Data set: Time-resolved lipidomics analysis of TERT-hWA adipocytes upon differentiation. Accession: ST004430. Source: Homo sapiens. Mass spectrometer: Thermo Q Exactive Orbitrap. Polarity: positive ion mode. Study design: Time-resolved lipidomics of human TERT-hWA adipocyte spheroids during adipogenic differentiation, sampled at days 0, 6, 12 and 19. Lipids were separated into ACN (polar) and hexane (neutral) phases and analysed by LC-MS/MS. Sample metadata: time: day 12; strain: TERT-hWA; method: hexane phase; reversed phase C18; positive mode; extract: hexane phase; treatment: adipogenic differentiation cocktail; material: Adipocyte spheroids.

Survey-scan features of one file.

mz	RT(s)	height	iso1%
472.8270	200	2.0e4	-
380.1988	200	2.0e4	-
331.2032	200	1.8e4	-
378.3362	200	1.7e4	-
292.2849	202	3.5e5	17
306.3006	202	2.4e5	20
390.2856	202	8.2e4	-
356.3163	202	4.4e4	-
453.3415	202	2.3e4	-
375.0668	202	2.2e4	-
291.1956	202	2.2e4	-
513.3229	202	1.6e4	-
418.3170	205	1.0e5	27
412.3063	205	8.6e4	-
500.3953	205	6.3e4	-
290.2773	205	3.6e4	-
298.2452	205	2.4e4	-
420.3326	208	2.3e5	-
448.3642	208	9.8e4	-
378.3218	208	8.4e4	-
492.3329	208	7.6e4	-
406.3528	208	2.7e4	-
283.1905	208	1.9e4	-
378.8387	208	1.7e4	-
452.3375	210	6.6e4	-
429.2625	210	6.5e4	-
446.3486	210	5.1e4	-
285.3349	210	3.5e4	-
310.8511	210	2.1e4	-
560.8724	210	1.9e4	-
256.3001	210	1.7e4	-
469.2964	210	1.5e4	-
682.3640	213	5.9e4	39
329.3612	213	2.2e4	-
550.8441	213	1.7e4	-
340.2123	213	1.7e4	-
332.2798	216	3.1e5	21
337.2352	216	2.1e5	-
456.2304	216	9.7e4	32
333.3002	216	8.7e4	-
